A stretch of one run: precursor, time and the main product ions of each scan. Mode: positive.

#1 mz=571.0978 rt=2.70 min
high (> 20 %): 301.0720
mid (5–20 %): 293.0138, 302.0742, 303.0694
low (≤ 5 %): 279.0907

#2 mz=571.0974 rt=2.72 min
high (> 20 %): 301.0724
mid (5–20 %): 293.0122, 302.0748, 303.0686
low (≤ 5 %): 294.0147, 226.0257

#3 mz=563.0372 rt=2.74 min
high (> 20 %): 293.0131
mid (5–20 %): 295.0091, 294.0132, 344.9997, 156.0112
low (≤ 5 %): 271.0285, 326.9876, 311.0224, 297.2362, 279.0892

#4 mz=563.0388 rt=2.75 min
high (> 20 %): 293.0128
mid (5–20 %): 294.0150, 295.0098, 156.0095, 271.0318, 297.2349
low (≤ 5 %): 311.0236, 344.9994, 326.9874, 308.9740, 363.0066

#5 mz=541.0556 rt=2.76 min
high (> 20 %): 156.0111, 271.0313
mid (5–20 %): 157.0127, 273.0283, 108.0437, 272.0365, 261.1104

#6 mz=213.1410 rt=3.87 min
high (> 20 %): 129.0467, 111.0372, 113.0152, 131.9299, 145.0418
mid (5–20 %): 213.1396, 195.1303, 127.0303, 131.0252, 130.0482, 95.0072, 131.0468, 133.9289, 90.9034, 149.9417, 179.0980, 197.1083, 112.0383, 196.1320, 151.9327

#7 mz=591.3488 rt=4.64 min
high (> 20 %): 278.1893, 279.1927
mid (5–20 %): 233.1308
low (≤ 5 %): 234.1336

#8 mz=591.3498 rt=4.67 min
high (> 20 %): 278.1893, 279.1931
mid (5–20 %): 233.1315
low (≤ 5 %): 234.1368, 280.1960, 91.0544, 117.0689

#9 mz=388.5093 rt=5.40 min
high (> 20 %): 229.1053, 230.1140, 386.1284, 231.1227
mid (5–20 %): 156.0102, 215.0908, 293.0693, 157.0470, 115.9569, 149.0192, 320.1469, 214.0866, 133.0755
low (≤ 5 %): 202.0972, 305.1238, 106.0651

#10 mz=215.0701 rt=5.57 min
high (> 20 %): 212.1064, 184.1113
mid (5–20 %): 213.1109, 131.9281, 113.9624, 185.1141, 133.9247, 90.9042, 149.9406, 156.0819, 151.9368, 92.9009, 103.0060
low (≤ 5 %): 190.0477, 84.9954, 90.9455, 72.9363, 108.9118, 129.0526, 129.0730, 118.9105, 121.0147

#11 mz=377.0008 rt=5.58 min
high (> 20 %): 336.1210, 268.0969
mid (5–20 %): 337.1231, 328.0993, 342.1174, 269.0993
low (≤ 5 %): 308.0882, 314.0826, 115.9567, 305.0806, 212.1078, 319.0959

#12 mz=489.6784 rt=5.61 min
high (> 20 %): 342.1170, 333.1126, 328.1012, 268.0960, 314.0858, 319.0967
mid (5–20 %): 305.0812, 343.1202, 388.1067, 269.0996, 489.6785, 334.1141, 329.1045, 276.0898, 370.0962, 258.0794
low (≤ 5 %): 316.0849, 360.0750, 240.0684, 315.0885, 320.0992, 294.1006, 342.0658, 344.1139, 389.1100, 378.0869, 298.0742

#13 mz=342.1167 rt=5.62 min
high (> 20 %): 268.0962
mid (5–20 %): 269.1005, 212.1065, 184.1115, 258.0796
low (≤ 5 %): 314.0836, 276.0939, 213.1101, 158.0974, 294.1006, 328.1052, 329.0346, 319.0948, 342.1209, 316.0858, 298.0724

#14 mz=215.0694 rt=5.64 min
high (> 20 %): 184.1105, 212.1067, 131.9288, 149.9386, 90.9024, 133.9268
mid (5–20 %): 92.8992, 108.9139, 151.9367, 213.1067, 129.0464, 185.1130, 90.9464

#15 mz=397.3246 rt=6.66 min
high (> 20 %): 379.3134, 115.9597, 380.3144, 133.9681
mid (5–20 %): 393.9739, 373.9651, 381.3075, 247.9335, 316.9762, 352.9465
low (≤ 5 %): 331.9497, 243.9380

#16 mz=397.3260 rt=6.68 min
high (> 20 %): 379.3127, 115.9591, 380.3168, 133.9681
mid (5–20 %): 381.3112, 295.9757, 113.9632, 167.9462, 131.9693, 393.9734, 373.9739, 283.9755

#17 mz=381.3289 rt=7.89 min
high (> 20 %): 381.3291
mid (5–20 %): 129.0477, 145.0418, 363.3177, 111.0375, 365.2964, 127.0370, 347.2870, 133.9265
low (≤ 5 %): 129.0305

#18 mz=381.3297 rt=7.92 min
high (> 20 %): 381.3300, 129.0484
mid (5–20 %): 145.0423, 363.3200, 111.0371, 115.9594, 133.9708, 127.0288
low (≤ 5 %): 130.0509, 113.0158

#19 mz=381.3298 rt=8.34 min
high (> 20 %): 381.3294, 129.0470
mid (5–20 %): 363.3195, 145.0421, 111.0363, 127.0294, 130.0484
low (≤ 5 %): 347.2893, 113.0160, 114.9598, 131.0245, 364.3217, 345.2706, 222.8992

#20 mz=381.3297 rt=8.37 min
high (> 20 %): 381.3288, 129.0467, 363.3179
mid (5–20 %): 145.0419, 111.0363, 365.3007, 127.0317, 130.0481
low (≤ 5 %): 366.3016, 131.0408, 131.0254, 347.2886, 364.3091, 373.9707, 95.0079, 113.0140, 146.0417

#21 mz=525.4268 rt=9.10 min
high (> 20 %): 525.4269, 507.4179, 508.4160, 509.3993, 271.1267
mid (5–20 %): 522.5963, 510.4031, 523.5977, 439.3180, 511.3977, 272.1273, 137.0074
low (≤ 5 %): 440.3213, 381.3327

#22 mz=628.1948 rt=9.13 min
high (> 20 %): 355.0698, 223.0612, 299.0623, 285.0073, 356.0697, 371.0991, 281.0505
mid (5–20 %): 359.0293, 357.0661, 225.0431, 224.0648, 266.9986, 300.0615, 372.0999, 286.0078, 360.0277, 429.0883, 341.0211, 287.0065, 167.0532, 297.0819, 149.0445, 430.0913, 73.0473, 226.0432, 207.0328, 342.0175
low (≤ 5 %): 445.1120, 283.0497, 361.0276, 298.0809, 343.0158, 268.9980, 301.0603, 373.0977, 267.9918

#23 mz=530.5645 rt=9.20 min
high (> 20 %): 528.5503, 530.5639
mid (5–20 %): 527.4264
low (≤ 5 %): 509.4267, 528.4320

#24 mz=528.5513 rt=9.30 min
high (> 20 %): 528.5507
mid (5–20 %): 525.4268, 507.4146, 526.4292, 508.4168, 509.4047
low (≤ 5 %): 510.3850, 271.1272, 272.1331, 525.5784

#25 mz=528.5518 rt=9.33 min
high (> 20 %): 528.5499, 525.4266
mid (5–20 %): 507.4171, 526.4277, 508.4214, 509.4114
low (≤ 5 %): 271.1287, 510.3988, 439.3133, 525.5765, 137.0069, 440.3129, 283.2740

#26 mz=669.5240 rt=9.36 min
high (> 20 %): 669.5233, 339.2286, 507.4181
mid (5–20 %): 508.4168, 340.2305, 509.4176, 311.2967, 653.5020, 667.5035, 583.4161, 283.2635, 341.2153, 415.2426, 654.4835, 602.4900, 312.2972

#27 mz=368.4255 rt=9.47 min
high (> 20 %): 368.4247
low (≤ 5 %): 324.3194, 325.3310

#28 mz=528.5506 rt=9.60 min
high (> 20 %): 528.5509
mid (5–20 %): 525.4240, 526.4310, 507.4160
low (≤ 5 %): 508.4207, 509.4005, 510.3953, 283.2587, 140.1435, 526.5317, 271.1310, 137.0059

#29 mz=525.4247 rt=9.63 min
high (> 20 %): 525.4279, 507.4148, 522.5966, 508.4203, 523.6010, 509.4063
mid (5–20 %): 271.1313, 268.3011, 296.3398, 439.3249, 506.5810

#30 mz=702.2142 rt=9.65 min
high (> 20 %): 355.0696, 223.0621, 299.0602, 356.0688, 359.0285, 285.0085, 371.1011, 429.0881
mid (5–20 %): 357.0667, 300.0638, 297.0796, 225.0454, 281.0490, 372.0971, 341.0171, 360.0278, 266.9997, 224.0627, 167.0522, 301.0625, 73.0463, 445.1193, 149.0439, 286.0081, 361.0250, 373.0809, 431.0877
low (≤ 5 %): 430.0912, 147.0671, 267.9977, 282.0461, 358.0685, 207.0303, 342.0192, 447.1168, 298.0859

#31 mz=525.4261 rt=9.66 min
high (> 20 %): 525.4269, 507.4154, 508.4170, 522.5997, 523.6043
mid (5–20 %): 509.4178, 271.1315, 268.3006, 439.3231, 296.3311, 510.4135, 272.1324

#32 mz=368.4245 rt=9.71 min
high (> 20 %): 368.4248
low (≤ 5 %): 284.2902, 324.3295

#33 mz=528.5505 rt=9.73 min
high (> 20 %): 528.5503
mid (5–20 %): 507.4151
low (≤ 5 %): 526.4297, 525.4257, 508.4180, 509.4145, 271.1279, 526.5400, 510.4043, 283.2560

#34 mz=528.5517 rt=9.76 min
high (> 20 %): 528.5510
low (≤ 5 %): 526.4282, 525.4248, 507.4157, 508.4209, 509.4169, 283.2663, 525.5844, 526.5348, 271.1273, 525.3828

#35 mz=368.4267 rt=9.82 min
high (> 20 %): 368.4251
low (≤ 5 %): 324.3246

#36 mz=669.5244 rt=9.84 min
high (> 20 %): 669.5226, 339.2303, 507.4162, 508.4169
mid (5–20 %): 340.2252, 311.2946, 283.2640, 653.5098, 415.2247, 509.4233, 197.0101, 651.5210, 667.5026, 584.4152
low (≤ 5 %): 654.5132, 194.9937

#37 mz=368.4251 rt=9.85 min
high (> 20 %): 368.4261
low (≤ 5 %): 324.3175

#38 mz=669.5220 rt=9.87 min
high (> 20 %): 669.5233, 339.2266, 507.4165, 508.4194
mid (5–20 %): 340.2287, 653.4938, 283.2668, 583.4127, 415.2202, 509.4160, 651.5227, 341.2269, 311.2923

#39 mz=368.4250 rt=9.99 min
high (> 20 %): 368.4250
low (≤ 5 %): 324.3287

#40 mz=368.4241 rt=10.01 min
high (> 20 %): 368.4249
low (≤ 5 %): 366.3173

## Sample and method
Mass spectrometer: impact
Preparation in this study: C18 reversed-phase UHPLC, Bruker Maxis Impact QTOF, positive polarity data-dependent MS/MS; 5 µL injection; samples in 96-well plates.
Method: C18 RP-UHPLC, Bruker Maxis Impact, positive mode LC-MS/MS
Run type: pooled QC
